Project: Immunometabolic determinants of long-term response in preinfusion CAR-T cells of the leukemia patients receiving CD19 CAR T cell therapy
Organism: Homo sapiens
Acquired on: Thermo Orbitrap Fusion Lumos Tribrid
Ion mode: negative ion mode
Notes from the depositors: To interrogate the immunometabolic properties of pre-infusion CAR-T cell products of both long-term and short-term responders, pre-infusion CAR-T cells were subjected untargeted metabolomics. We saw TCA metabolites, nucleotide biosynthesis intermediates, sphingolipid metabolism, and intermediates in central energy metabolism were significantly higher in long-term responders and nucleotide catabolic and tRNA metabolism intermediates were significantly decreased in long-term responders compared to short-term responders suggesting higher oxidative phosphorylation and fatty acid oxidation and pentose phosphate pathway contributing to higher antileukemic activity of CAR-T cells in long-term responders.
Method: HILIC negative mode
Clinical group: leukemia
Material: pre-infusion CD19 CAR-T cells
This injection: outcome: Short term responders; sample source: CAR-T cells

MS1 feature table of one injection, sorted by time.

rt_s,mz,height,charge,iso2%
310,171.8886,1.0e5,-,-
310,189.8615,8.6e4,-,-
310,261.8131,7.6e4,-,-
310,184.9380,7.6e4,-,-
310,276.9778,6.8e4,-,-
310,173.8856,6.4e4,-,-
310,213.0170,4.9e4,-,-
310,266.9242,4.6e4,-,-
310,166.0180,4.6e4,-,-
310,202.4750,4.5e4,-,-
310,277.0828,4.5e4,-,-
310,154.8688,4.0e4,-,-
310,260.8159,3.8e4,-,-
310,156.8658,2.9e4,-,-
310,231.0875,2.8e4,-,-
310,265.0374,2.8e4,-,-
310,223.8393,2.6e4,-,-
310,278.9749,2.5e4,-,-
310,155.8657,2.0e5,-,-
310,275.0358,1.9e5,-,-
310,260.0708,1.6e5,1,-
310,371.1045,1.3e5,-,-
310,209.9488,1.2e5,-,-
310,174.9642,1.1e5,-,-
310,174.8395,8.0e4,-,-
310,252.9415,7.7e4,-,-
310,277.0328,6.7e4,-,-
310,159.8452,5.8e4,-,-
310,292.0608,5.8e4,-,-
310,245.1030,5.2e4,-,-
310,176.9612,4.6e4,-,-
310,469.1414,4.1e4,-,-
310,150.8867,3.7e4,-,-
310,157.8629,3.6e4,-,-
310,300.0673,3.6e4,-,-
310,186.9335,3.5e4,-,-
310,222.9908,3.2e4,-,-
310,165.8372,3.2e4,-,-
310,184.9274,3.1e4,-,-
310,204.8246,3.0e4,-,-
310,173.9679,2.9e4,-,-
310,129.9944,2.8e4,-,-
310,170.0823,2.7e4,-,-
310,152.8838,2.6e4,-,-
311,144.8697,2.6e5,-,-
311,146.8668,2.3e5,-,-
311,239.9054,2.1e5,-,-
311,166.8356,2.0e5,-,-
311,241.9024,1.4e5,-,-
311,201.8029,1.2e5,-,-
311,157.0367,8.6e4,-,-
311,148.8638,8.6e4,-,-
311,172.8425,8.1e4,-,-
311,168.8323,7.7e4,-,-
311,108.9020,7.3e4,-,-
311,168.9142,7.2e4,-,-
311,191.0198,7.1e4,-,-
311,195.0450,7.1e4,-,-
311,182.9301,6.6e4,-,-
311,161.8423,6.5e4,-,-
311,398.1043,6.4e4,-,-
311,96.9221,6.3e4,-,-
311,110.8991,5.9e4,-,-
311,193.8153,5.7e4,-,-
311,215.8606,5.2e4,-,-
311,373.1018,5.2e4,-,-
311,342.0778,4.8e4,-,-
311,217.8580,4.4e4,-,-
311,170.9112,4.1e4,-,-
311,321.0647,4.0e4,-,-
311,242.8799,3.9e4,-,-
311,134.8653,3.9e4,-,-
311,150.0422,3.8e4,-,-
311,254.9386,3.4e4,-,-
311,328.0623,3.4e4,-,-
311,442.1420,3.1e4,-,-
311,244.8770,2.9e4,-,-
311,170.0238,2.8e4,-,-
311,540.1785,2.6e4,-,-
311,191.8164,2.6e4,-,-
311,196.8875,2.5e4,-,-
311,301.0513,2.5e4,-,-
311,158.8468,6.1e4,-,-
311,132.8679,5.3e4,-,-
311,221.8522,4.7e4,-,-
311,125.9000,3.2e4,-,-
311,335.0803,2.9e4,-,-
312,116.0040,6.6e4,-,-
312,219.8551,6.3e4,-,-
312,118.0011,3.9e4,-,-
313,315.8334,6.1e4,-,-
314,312.9085,4.5e4,-,-
315,329.9227,2.5e4,-,-
316,332.9161,3.7e4,-,-
317,276.9316,7.2e4,-,-
317,258.9210,5.8e4,-,-
319,330.9191,8.6e4,-,-
321,202.0900,2.0e5,-,-
322,202.0613,1.2e5,-,-
322,202.0472,3.2e4,-,-
322,115.0260,3.1e4,-,-
322,75.0105,2.8e4,-,-
323,166.1325,1.9e5,1,-
323,116.0100,9.4e4,-,-
326,180.8597,3.8e4,-,-
326,164.8363,2.2e5,-,-
327,128.9993,2.0e5,-,-
327,303.0502,1.5e5,-,-
327,130.9963,1.3e5,-,-
327,225.0260,1.1e5,-,-
327,223.0289,9.8e4,-,-
327,202.0579,4.4e4,-,-
327,227.0232,3.4e4,-,-
328,305.0473,4.9e4,-,-
328,166.8358,3.2e4,-,-
329,152.1170,8.2e4,-,-
329,72.9931,2.2e5,-,-
329,177.8601,2.9e4,-,-
330,131.0351,2.0e5,-,-
331,74.9402,4.5e4,-,-
332,136.9912,8.6e4,-,-
332,202.0602,4.6e4,-,-
332,201.6860,3.9e4,-,-
332,197.0127,3.6e4,-,-
333,94.9906,8.9e4,-,-
333,130.0510,7.0e4,-,-
333,74.0247,5.3e4,-,-
333,162.9825,3.8e4,-,-
333,96.9876,3.6e4,-,-
333,144.9919,3.5e4,-,-
333,127.0038,2.5e4,-,-
333,142.9730,2.3e5,-,-
333,193.9793,8.9e4,-,-
333,144.9701,7.4e4,-,-
333,108.9199,5.2e4,-,-
333,106.9229,4.4e4,-,-
333,133.0144,4.3e4,-,-
334,140.9759,2.3e5,-,-
334,87.9727,1.9e5,-,-
334,89.9697,1.4e5,-,-
334,195.9764,1.2e5,-,-
334,125.9465,9.3e4,-,-
334,123.9494,8.5e4,-,-
334,328.9590,2.7e4,-,-
334,174.0458,2.6e4,-,-
335,132.0303,3.6e4,-,-
335,175.0248,2.7e4,-,-
335,100.0405,2.6e4,-,-
336,144.0303,4.5e4,-,-
337,77.0546,1.3e5,-,-
337,106.0777,7.5e4,-,-
337,114.0027,4.0e4,-,-
337,134.0362,3.4e4,-,-
337,173.0820,9.0e4,-,-
337,199.0364,6.7e4,-,-
337,150.0675,5.5e4,-,-
337,101.0437,2.7e4,-,-
338,120.0605,1.2e5,-,-
338,105.0194,1.2e5,-,-
338,156.0303,6.8e4,-,-
338,197.9735,6.8e4,-,-
338,129.0388,5.6e4,-,-
338,159.0300,3.8e4,-,-
338,288.7784,3.4e4,-,-
338,127.9435,3.0e4,-,-
338,88.0066,3.4e4,-,-
339,88.0671,5.6e4,-,-
339,170.0459,3.8e4,-,-
339,130.9574,1.1e5,-,-
339,133.0521,8.0e4,-,-
339,142.0510,7.5e4,-,-
339,104.0101,5.3e4,-,-
339,168.9895,3.0e4,-,-
339,136.0518,2.5e4,-,-
340,103.0038,1.7e5,-,-
340,187.0977,7.4e4,-,-
340,94.9950,5.1e4,-,-
340,157.0256,4.5e4,-,-
340,89.0075,4.1e4,-,-
340,169.0256,2.5e4,-,-
340,209.9340,7.7e4,-,-
340,212.9280,2.7e4,-,-
341,116.0100,1.6e5,-,-
341,150.0423,4.9e4,-,-
342,115.0401,2.8e5,-,-
342,96.9697,2.0e5,-,-
342,160.9356,7.7e4,-,-
342,173.0455,5.8e4,-,-
342,132.9544,4.7e4,-,-
342,118.0011,4.4e4,-,-
342,132.9464,4.3e4,-,-
342,232.8536,2.4e4,-,-
342,91.0302,1.1e5,-,-
342,78.9591,1.1e5,-,-
343,194.9061,2.4e5,-,-
343,239.9054,2.2e5,-,-
343,202.0892,1.8e5,-,-
343,108.9020,1.5e5,-,-
343,110.8991,1.1e5,-,-
343,170.8333,6.1e4,-,-
